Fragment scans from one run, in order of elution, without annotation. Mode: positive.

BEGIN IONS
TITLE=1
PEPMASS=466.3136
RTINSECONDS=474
466.3167 999
228.1154 57
229.1339 53
464.5069 52
330.1837 46
226.2120 46
177.1094 42
340.7065 42
464.7501 42
243.1116 41
174.1512 39
294.8677 39
420.9535 37
424.2574 36
290.2202 35
403.4824 33
115.1093 32
432.1965 32
305.1367 32
271.1463 31
333.2950 29
411.2507 29
END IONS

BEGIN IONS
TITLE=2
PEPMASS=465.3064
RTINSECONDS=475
465.3124 999
133.0734 203
319.6871 195
233.1844 176
347.2762 176
189.9556 173
462.8279 171
267.7980 150
333.1173 148
462.2812 148
463.3804 148
103.0770 138
383.7034 135
115.1088 131
254.9099 125
344.3400 112
346.1455 108
END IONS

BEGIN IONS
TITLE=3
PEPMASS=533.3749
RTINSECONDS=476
533.3774 999
531.3541 107
530.4128 90
531.4005 67
228.1223 46
135.0844 45
236.9987 39
358.7706 39
489.1921 39
229.2161 38
531.0120 36
403.3472 32
530.8430 31
307.2064 31
491.2828 30
196.0993 27
335.1324 27
492.8485 27
505.3217 26
207.0950 26
499.3625 26
326.9918 25
END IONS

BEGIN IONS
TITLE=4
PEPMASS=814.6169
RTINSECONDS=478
814.6246 999
133.0861 155
177.1106 73
797.6006 58
89.0586 53
228.1243 47
117.0902 42
780.5189 38
798.5999 34
612.3741 33
574.8057 33
273.2387 32
315.1878 32
178.1142 31
649.4454 31
758.4768 31
464.1645 29
509.3997 28
812.5407 28
339.3176 27
780.0016 27
233.1711 27
END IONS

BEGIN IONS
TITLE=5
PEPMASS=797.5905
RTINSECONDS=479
797.5994 999
795.5255 832
794.5223 718
593.7402 437
139.1452 376
228.1199 350
597.3575 334
604.7563 334
748.5286 330
198.8567 300
205.1360 300
739.4343 300
501.3418 292
629.3789 277
266.1683 270
327.2058 270
89.0623 262
601.8517 251
221.1330 243
396.2655 239
479.2806 235
485.2939 232
END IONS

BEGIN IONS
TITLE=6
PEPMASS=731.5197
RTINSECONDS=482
731.5244 999
729.4882 56
139.1153 41
339.2776 34
729.9857 33
535.3078 31
609.4097 26
728.4803 26
250.1679 26
728.5245 23
184.0719 23
118.9718 21
231.2193 21
729.0071 20
426.9984 19
448.2873 18
506.9101 17
651.3700 17
715.5436 17
418.9454 17
399.2414 16
451.7720 16
END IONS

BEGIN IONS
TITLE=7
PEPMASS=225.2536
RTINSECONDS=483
200.9678 999
182.9616 355
137.9666 337
155.9686 337
117.9809 318
141.9290 274
158.9843 252
140.1445 155
113.1271 104
178.9557 89
END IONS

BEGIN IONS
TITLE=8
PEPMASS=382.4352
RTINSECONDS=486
382.4376 999
298.2524 39
109.1050 29
214.2521 29
380.4212 27
366.7070 22
125.0809 19
379.8203 17
240.0969 17
335.2526 15
217.0533 12
126.0014 9
END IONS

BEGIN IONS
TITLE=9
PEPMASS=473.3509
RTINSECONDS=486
175.1331 999
233.1718 779
117.0890 739
115.1108 504
291.2162 284
173.1521 263
176.1327 240
101.0954 214
231.1968 184
173.1677 177
99.0778 119
174.1571 119
349.2819 116
408.3037 116
354.7471 114
215.0964 104
351.2260 102
119.0974 95
228.1228 94
329.9384 89
193.0309 87
397.7935 85
END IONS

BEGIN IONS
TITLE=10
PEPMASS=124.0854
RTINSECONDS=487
124.0866 999
98.9624 66
END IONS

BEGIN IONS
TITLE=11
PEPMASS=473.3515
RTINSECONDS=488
175.1311 999
117.0905 969
233.1705 465
173.1525 453
118.0943 297
173.1287 297
115.1129 292
116.1143 292
115.0752 204
473.3449 176
188.1298 174
349.2567 160
471.3557 143
124.0781 140
127.1391 137
99.0798 136
133.0894 135
191.1647 130
164.1004 123
89.0625 115
361.8189 114
463.2771 108
END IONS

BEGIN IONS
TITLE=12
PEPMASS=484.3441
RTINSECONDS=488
173.1511 999
115.1112 911
231.1949 366
81.0292 264
117.0901 164
347.2755 159
429.2860 152
289.2349 150
185.1331 125
272.1988 122
369.2640 120
175.1296 109
387.2703 109
273.1667 107
390.2596 91
116.1200 89
427.2961 79
309.2419 79
370.3255 76
405.3161 70
445.3180 69
176.1255 67
END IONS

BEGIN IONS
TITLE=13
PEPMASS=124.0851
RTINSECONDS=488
124.0853 999
98.9628 70
108.0466 54
END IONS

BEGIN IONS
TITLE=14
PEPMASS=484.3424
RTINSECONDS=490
115.1114 999
173.1491 768
99.0781 411
81.0315 400
289.2285 326
231.1972 302
372.2376 281
347.2799 278
117.0909 273
185.1265 260
115.1360 254
331.2107 196
234.1628 193
365.2788 193
406.3250 193
443.2987 193
369.2612 188
388.2856 188
214.1649 185
125.1277 183
229.1292 183
425.3114 183
END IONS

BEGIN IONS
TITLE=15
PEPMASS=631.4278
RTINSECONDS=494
598.8994 999
232.1340 992
89.0593 961
628.8946 917
355.0708 868
598.4191 796
598.3892 761
371.0976 658
628.4024 582
599.4163 558
372.1063 496
356.0691 475
221.1391 462
613.3599 441
301.0652 417
386.3656 400
595.3349 400
117.0891 396
472.8130 379
227.0440 376
207.0270 358
207.1761 358
END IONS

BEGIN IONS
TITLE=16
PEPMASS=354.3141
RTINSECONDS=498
354.3146 999
331.3022 572
99.0628 223
313.2877 198
332.3045 122
113.0779 114
131.0863 86
314.2988 71
117.0750 53
177.0356 51
140.0887 50
142.0618 47
228.1178 47
97.0481 46
121.0679 46
252.2736 40
139.1515 38
114.0750 36
115.0792 36
77.0048 35
312.3205 35
333.2972 35
END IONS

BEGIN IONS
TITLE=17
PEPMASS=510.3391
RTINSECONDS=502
510.3467 999
231.1952 501
115.1101 415
173.1574 335
228.1205 246
508.5839 194
99.0806 171
347.2817 169
427.2903 152
117.0870 140
499.3492 140
76.0776 133
249.2060 124
100.0746 120
242.9725 113
90.9776 112
387.2659 108
101.0866 106
204.0896 106
426.9724 104
385.3875 102
464.2672 102
END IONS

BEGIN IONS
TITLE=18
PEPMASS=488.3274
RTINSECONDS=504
488.3218 999
228.1177 677
486.3460 650
288.0648 455
331.1863 433
463.7956 428
207.1140 412
268.9012 375
89.0565 359
485.3418 359
188.1284 354
198.8522 354
333.1941 354
212.2531 338
283.1728 301
360.3168 301
366.9657 285
485.3940 259
128.1591 217
284.0656 95
END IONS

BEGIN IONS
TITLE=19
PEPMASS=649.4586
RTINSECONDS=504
649.4626 999
647.4260 70
647.4928 38
646.4962 32
496.6694 31
283.8875 26
558.8574 25
216.1145 24
444.7955 24
647.5958 22
646.9708 22
601.1345 21
155.0750 21
355.7721 20
563.3781 19
549.6218 18
102.0612 17
355.2889 17
393.2942 16
463.8047 16
604.1335 16
228.1165 15
END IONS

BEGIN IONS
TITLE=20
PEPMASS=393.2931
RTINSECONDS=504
393.2956 999
187.0423 46
187.0005 42
140.0635 39
189.9149 38
98.9164 32
281.1186 31
386.0378 31
149.0257 29
178.1647 29
314.7493 29
384.0073 27
228.1145 26
298.3469 25
297.0520 23
345.0266 22
318.0237 19
243.8646 9
281.1494 8
254.8224 6
END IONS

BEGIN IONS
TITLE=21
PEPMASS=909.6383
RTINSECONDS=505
909.6439 999
533.3466 53
240.9808 44
822.5884 43
649.4614 42
783.1240 38
907.0552 38
161.0989 36
184.8913 36
743.9814 35
906.5867 32
715.5668 31
590.4067 31
821.6043 31
576.4922 30
140.0658 29
596.7668 29
430.1113 29
821.5329 27
905.6962 27
705.6248 26
608.4382 24
END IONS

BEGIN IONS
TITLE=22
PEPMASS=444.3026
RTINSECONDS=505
444.3044 999
284.8229 345
271.1356 273
230.1250 240
323.0294 227
203.0050 204
287.1404 200
238.9784 194
238.0908 181
228.1228 177
371.2278 168
437.2499 161
438.2296 155
433.8044 138
END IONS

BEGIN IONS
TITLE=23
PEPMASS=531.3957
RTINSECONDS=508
117.0894 999
175.1330 950
233.1760 488
173.1532 435
115.1124 385
101.0955 282
291.2189 190
118.0922 158
116.1144 129
407.3006 118
228.1138 97
99.0830 89
176.1419 89
290.2519 89
367.2639 81
248.1090 80
234.1836 78
300.2228 71
159.1334 69
115.0894 62
291.2707 57
89.0577 55
END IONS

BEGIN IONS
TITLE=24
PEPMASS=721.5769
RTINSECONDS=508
145.1222 999
228.1154 113
115.0714 111
691.4683 100
719.5325 98
146.1209 95
509.3006 89
289.2377 87
438.9545 81
543.3937 81
709.4258 80
447.2858 77
562.9062 75
691.9685 75
639.4952 72
635.3962 63
555.8944 61
604.9212 58
686.8602 58
230.0744 58
361.2849 54
158.1270 53
END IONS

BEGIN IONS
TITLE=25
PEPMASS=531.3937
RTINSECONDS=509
117.0897 999
115.1114 544
173.1524 483
175.1314 477
233.1736 468
291.2091 170
101.0950 125
99.0791 92
118.0941 67
115.0749 66
234.1843 66
215.1564 61
173.1204 60
407.2980 60
289.2363 58
531.3917 56
231.1885 52
465.3380 52
167.1290 49
292.2154 42
349.2524 42
116.1137 40
END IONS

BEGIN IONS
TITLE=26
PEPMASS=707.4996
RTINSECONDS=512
707.5029 999
621.3971 33
705.4735 28
704.5419 17
429.2796 12
553.3917 11
329.1913 11
213.1045 11
133.0816 11
233.1701 11
115.0720 11
332.8258 10
607.3582 9
217.1444 9
127.1431 9
141.0983 8
533.8260 8
327.2202 8
622.4020 8
445.2770 8
695.2501 8
176.1338 8
END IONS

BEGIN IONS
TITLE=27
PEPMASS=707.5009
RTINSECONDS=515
707.5069 999
705.5038 102
117.0921 56
228.1172 51
175.1311 48
621.3905 42
622.3683 33
563.3900 31
696.8243 30
313.1799 26
646.4304 25
501.8871 23
236.1551 23
547.6952 23
292.2344 22
115.0769 22
155.0668 22
212.2305 22
475.3380 22
504.1327 22
704.4406 22
167.1153 21
END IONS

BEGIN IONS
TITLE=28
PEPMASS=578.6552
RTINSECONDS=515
578.6578 999
228.1181 163
553.3848 96
576.3807 91
571.9012 84
576.6437 68
256.9630 63
305.1865 60
374.9994 58
193.1883 58
161.1152 55
240.9755 53
292.2230 47
377.4102 46
251.1837 44
576.5667 41
265.1669 40
343.3318 40
403.2232 38
509.4936 35
546.3774 35
173.1128 34
END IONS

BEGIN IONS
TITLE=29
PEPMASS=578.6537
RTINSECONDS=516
578.6573 999
228.1174 82
571.4058 81
576.7075 74
575.4309 60
564.9968 52
534.0817 49
514.1002 45
526.3607 42
173.1481 40
221.1283 40
271.2680 40
576.3936 39
125.1320 37
231.1960 36
427.2991 36
539.2574 36
239.9963 35
424.9893 35
266.1617 33
391.0305 32
547.3776 32
END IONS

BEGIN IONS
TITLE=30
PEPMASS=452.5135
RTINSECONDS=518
452.5165 999
228.1188 300
202.1307 60
228.2671 57
298.3547 53
254.2960 51
299.3534 40
200.2284 38
436.4121 37
251.1653 34
201.2415 34
310.3105 34
335.2566 33
336.1799 21
305.1641 8
END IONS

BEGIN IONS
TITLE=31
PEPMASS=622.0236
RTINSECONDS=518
622.0317 999
228.1180 122
157.1231 76
219.1564 73
294.2095 63
539.9918 59
329.9669 58
620.3779 57
594.3890 55
583.9196 53
251.9835 53
330.9557 48
592.3862 48
604.6198 48
353.9494 47
184.8832 45
101.0939 45
295.2744 45
415.9706 45
396.1185 44
583.3994 44
101.1190 44
END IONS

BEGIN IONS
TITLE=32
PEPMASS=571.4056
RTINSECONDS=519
173.1536 999
117.0895 944
115.1117 820
81.0306 459
231.1947 448
175.1325 391
429.2791 342
214.1538 296
243.1690 226
289.2346 180
272.1965 151
369.2581 143
228.1229 142
347.2768 138
311.2230 133
371.2451 133
544.3848 130
185.1331 120
430.2879 120
501.3324 115
252.1853 108
485.3550 103
END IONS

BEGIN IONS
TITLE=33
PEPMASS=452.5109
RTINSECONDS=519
228.1203 999
406.8500 308
297.1650 270
200.2390 254
284.8119 234
214.0125 231
229.1284 222
298.3448 215
285.7651 209
183.0921 190
214.2524 190
407.9766 190
442.2427 186
276.8058 183
370.7087 174
277.1346 157
381.3296 157
450.4457 154
274.1154 87
284.0780 87
END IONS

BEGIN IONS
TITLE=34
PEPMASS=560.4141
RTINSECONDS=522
117.0910 999
175.1333 690
173.1527 607
115.1109 599
233.1749 419
291.2144 162
116.1149 135
349.2556 125
176.1379 110
118.0928 105
101.0945 91
234.1791 85
292.2197 71
115.0753 67
174.1552 66
231.1950 52
232.1938 46
99.0790 41
407.2973 41
289.2347 38
425.3054 37
483.3681 29
END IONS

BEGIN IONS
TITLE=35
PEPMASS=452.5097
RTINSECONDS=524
228.1164 999
417.3996 314
201.2283 242
132.0723 202
246.0694 197
198.2103 191
215.1967 170
299.3400 159
254.8197 149
393.3045 143
412.7796 138
270.3219 120
END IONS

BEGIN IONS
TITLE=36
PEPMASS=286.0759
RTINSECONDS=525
228.1189 999
284.3354 339
286.0789 251
284.2985 241
224.2069 152
82.9437 146
149.0731 107
246.0446 91
229.1244 88
169.1210 68
134.0841 67
239.1219 46
END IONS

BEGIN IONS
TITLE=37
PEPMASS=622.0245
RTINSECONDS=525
622.0273 999
228.1161 149
354.9617 134
540.0023 101
289.9392 95
83.0894 93
554.9445 86
144.0783 80
468.2894 78
186.1291 76
290.9297 74
415.9701 69
543.8997 69
582.8866 67
336.1727 67
239.1185 66
379.9917 66
401.2979 66
618.4062 66
362.2432 63
176.1301 62
557.9976 61
END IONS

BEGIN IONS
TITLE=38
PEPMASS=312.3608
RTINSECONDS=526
312.3623 999
268.2914 44
310.3085 41
294.1149 33
145.1006 32
80.9463 30
223.0494 28
283.8714 26
228.1195 24
264.8661 19
223.2024 10
END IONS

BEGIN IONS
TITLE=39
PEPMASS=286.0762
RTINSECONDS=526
228.1195 999
230.1357 162
284.3346 127
259.1564 113
261.8953 113
103.0771 89
266.2131 76
214.8789 70
286.0759 28
END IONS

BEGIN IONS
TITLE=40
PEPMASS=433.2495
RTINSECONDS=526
228.1204 999
229.1220 162
213.0104 66
214.0074 64
315.1895 62
388.9272 59
282.0951 59
355.7853 47
148.1098 46
250.1702 46
290.0671 45
291.1048 43
228.9989 42
409.2840 21
228.2076 11
END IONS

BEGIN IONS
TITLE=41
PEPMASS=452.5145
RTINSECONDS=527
452.5190 999
228.1190 186
229.1054 38
393.2952 33
270.3138 32
296.3289 32
190.9660 30
249.0483 30
200.2382 29
298.2743 29
270.7687 29
254.8192 27
298.3361 26
450.3163 26
289.0772 24
250.1274 23
435.3824 23
194.8694 23
198.2082 22
286.9925 22
258.8116 20
123.0497 19
END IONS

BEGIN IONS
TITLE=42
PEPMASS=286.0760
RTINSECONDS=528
228.1185 999
284.3284 203
261.9112 96
229.1191 78
244.0087 74
281.9241 72
270.0432 69
228.1590 68
263.8903 60
251.2002 57
284.1789 54
251.9080 53
284.2922 46
215.8816 16
END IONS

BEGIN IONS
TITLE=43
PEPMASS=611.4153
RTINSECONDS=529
611.4241 999
115.1129 38
173.1517 31
608.9556 27
228.1188 26
609.4464 23
233.1714 19
214.1544 15
243.1722 14
272.1963 13
551.6219 13
272.6976 13
485.3479 13
609.4868 13
116.1228 12
244.1638 11
286.2314 11
359.2584 11
408.1756 10
236.9940 10
426.3250 10
178.0093 10
END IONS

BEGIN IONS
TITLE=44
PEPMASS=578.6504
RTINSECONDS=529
578.6578 999
214.1575 177
228.1153 155
576.3895 113
282.2755 104
243.1737 89
117.0918 84
165.9260 84
281.2997 82
271.2678 81
310.2867 74
516.4819 73
576.6305 72
575.7094 70
298.3480 68
315.2829 67
324.3607 66
162.9058 65
259.0612 62
371.0524 62
571.4161 61
330.0598 57
END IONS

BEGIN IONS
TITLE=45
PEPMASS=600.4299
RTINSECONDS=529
173.1521 999
228.1190 752
115.1111 739
117.0898 558
81.0309 509
233.1728 408
231.1933 373
243.1731 359
543.3871 298
174.1557 181
214.1526 178
272.1944 175
301.2159 173
193.1446 165
175.1285 165
251.1839 165
445.3067 151
487.3375 147
347.2751 146
291.2216 137
235.1786 132
101.0971 129
END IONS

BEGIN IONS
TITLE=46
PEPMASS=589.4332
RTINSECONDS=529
173.1517 999
115.1116 921
117.0912 839
175.1311 638
233.1746 362
228.1199 338
291.2201 324
99.0799 277
407.2918 270
349.2583 251
116.1191 162
587.5412 151
115.0759 143
118.0945 127
542.4176 104
169.2106 96
501.2977 90
252.1676 82
159.1385 80
174.1390 73
353.2057 72
176.1343 70
END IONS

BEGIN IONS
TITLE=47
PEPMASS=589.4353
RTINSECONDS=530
117.0903 999
175.1319 743
115.1115 641
173.1531 636
233.1732 261
291.2163 189
465.3445 135
174.1571 129
115.0770 124
407.2991 113
228.1244 100
232.1859 95
231.1929 85
289.2355 82
234.1722 78
349.2648 77
159.1358 66
101.0930 58
523.3925 52
175.1847 45
350.2649 45
587.5355 45
END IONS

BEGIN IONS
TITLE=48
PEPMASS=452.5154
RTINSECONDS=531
452.5172 999
228.1193 156
298.3419 85
258.2445 80
229.1282 46
298.1588 42
228.2191 42
391.2054 41
262.0346 38
190.0228 36
346.9668 30
257.2455 28
237.1667 25
307.8784 14
299.0105 12
178.9927 11
END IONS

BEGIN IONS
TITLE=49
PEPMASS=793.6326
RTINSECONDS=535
117.0904 999
175.1298 645
233.1737 635
289.2326 489
611.9401 432
228.1225 416
145.1231 321
185.1112 294
255.0905 294
173.1501 275
348.2118 265
159.1308 254
217.1488 246
611.4117 227
157.1203 221
390.2079 219
612.4332 213
219.0067 211
519.3248 211
581.4445 208
587.5148 203
381.8532 200
END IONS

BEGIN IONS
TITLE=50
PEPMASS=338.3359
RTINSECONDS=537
338.3387 999
321.3203 467
156.1381 314
195.1767 214
185.1886 159
95.0822 157
125.0955 148
253.1765 148
303.3015 129
307.2140 124
128.1210 105
249.0796 98
237.1758 96
293.0846 85
279.1135 81
300.8015 79
END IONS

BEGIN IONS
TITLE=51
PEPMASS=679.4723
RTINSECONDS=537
157.1194 999
331.2438 699
228.1232 681
679.4700 590
99.0837 566
676.9536 524
233.1792 505
117.0867 463
115.0721 451
264.1876 357
526.3264 357
159.1014 354
612.4443 354
293.1970 342
251.1636 327
496.3400 324
88.0465 309
174.1212 272
470.3134 263
611.4236 263
471.7543 248
234.1801 245
END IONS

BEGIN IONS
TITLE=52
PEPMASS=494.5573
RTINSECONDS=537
494.5646 999
228.1203 375
288.0770 155
273.7909 104
318.7833 76
274.2673 74
469.7894 74
98.9802 69
308.1359 67
338.3101 67
286.0864 65
287.0902 63
298.3498 60
218.8163 59
242.2753 59
270.3119 56
492.4136 53
435.3397 51
323.2421 48
435.2592 48
475.3970 45
255.0376 43
END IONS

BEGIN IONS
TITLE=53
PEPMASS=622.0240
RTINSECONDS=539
622.0251 999
228.1211 237
176.1330 182
289.9335 151
539.9946 148
558.0115 140
115.0754 137
455.9809 134
173.1494 117
221.1494 114
115.1125 110
175.1297 108
476.0024 108
619.4171 106
620.5193 105
352.9434 102
455.2897 100
244.0996 96
560.0145 94
370.2944 93
256.9456 91
477.9846 91
END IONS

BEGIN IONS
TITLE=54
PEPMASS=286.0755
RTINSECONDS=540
228.1180 999
284.3255 318
80.9706 188
269.1441 141
228.0550 104
284.2948 77
228.1666 42
228.7385 42
228.9293 32
END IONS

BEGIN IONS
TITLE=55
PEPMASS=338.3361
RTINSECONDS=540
97.1042 999
321.3167 722
212.1985 583
296.3377 564
101.0596 509
185.8965 405
257.2426 376
322.3244 351
191.1882 341
223.1991 316
260.0544 312
181.1545 257
187.9712 247
275.2545 227
109.1009 222
251.2363 213
193.1626 188
335.3798 148
102.9284 139
END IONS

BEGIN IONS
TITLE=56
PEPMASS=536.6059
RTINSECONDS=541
282.2762 999
283.2806 229
363.7883 146
299.3010 140
281.2899 134
365.1693 103
259.0827 81
478.2873 72
504.3085 72
477.3990 71
321.0189 68
331.9614 67
493.1075 66
534.5571 66
211.0008 63
98.9826 62
381.7959 61
479.3673 60
327.1622 58
366.1661 58
523.4370 58
167.0345 58
END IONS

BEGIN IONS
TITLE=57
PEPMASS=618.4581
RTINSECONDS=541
117.0913 999
173.1530 796
233.1733 698
175.1310 611
115.1115 533
291.2179 302
116.1137 207
349.2517 166
159.1388 124
228.1231 113
101.1119 102
523.3774 82
336.9377 76
503.3746 69
205.1382 68
231.1976 67
351.2671 65
231.1654 61
174.1569 60
234.1864 60
101.0591 59
292.7191 59
END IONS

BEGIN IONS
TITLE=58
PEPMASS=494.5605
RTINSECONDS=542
494.5609 999
228.1147 123
288.0779 71
318.7841 69
469.7988 68
241.0737 68
286.0988 68
96.9210 66
173.1425 66
251.0500 64
206.1368 63
359.8223 62
471.7795 52
476.1826 48
246.8069 46
270.3111 46
453.7868 46
471.8156 43
490.8117 41
366.2367 40
404.8515 38
272.1815 36
END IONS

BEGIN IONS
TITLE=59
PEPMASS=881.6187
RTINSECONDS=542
877.6570 999
796.5331 761
863.0436 534
877.8445 480
639.4619 438
641.4516 438
878.6853 434
779.5345 423
853.5983 403
878.6406 400
858.3171 396
214.1115 376
230.1944 357
844.5856 330
619.3984 315
781.0989 303
173.1539 300
424.9907 296
579.1024 284
782.5126 284
429.2805 269
647.4807 269
END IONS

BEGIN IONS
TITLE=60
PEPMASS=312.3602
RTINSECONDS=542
312.3602 999
228.1174 152
229.1217 89
127.1653 82
310.3051 66
125.0329 65
270.0353 60
231.1290 56
310.3517 56
END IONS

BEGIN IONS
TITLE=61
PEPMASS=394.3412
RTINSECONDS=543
394.3459 999
228.1179 429
228.1444 89
322.2429 81
323.2528 66
322.1961 48
354.9690 46
229.1223 44
281.2063 32
253.9376 15
346.0250 13
377.2605 13
END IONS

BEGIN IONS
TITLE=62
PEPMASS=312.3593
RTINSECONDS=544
312.3614 999
228.1150 144
255.1606 79
310.3489 74
237.0423 57
149.1283 54
310.3036 51
251.2363 48
230.1348 35
END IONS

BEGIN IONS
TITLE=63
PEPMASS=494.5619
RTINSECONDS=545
494.5631 999
228.1199 249
229.1226 120
294.2553 95
336.7977 94
299.3591 89
286.0705 82
375.1693 81
201.8040 76
491.3932 74
380.2879 73
288.0910 70
219.7957 63
262.1497 62
408.7795 62
457.3252 61
181.0902 60
465.7719 60
270.3224 57
363.7865 57
240.2591 55
269.9338 51
END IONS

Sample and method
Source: Homo sapiens
Acquired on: maXis
Preparation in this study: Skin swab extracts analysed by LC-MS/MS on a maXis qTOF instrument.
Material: skin swab extract
Study: skin swabs
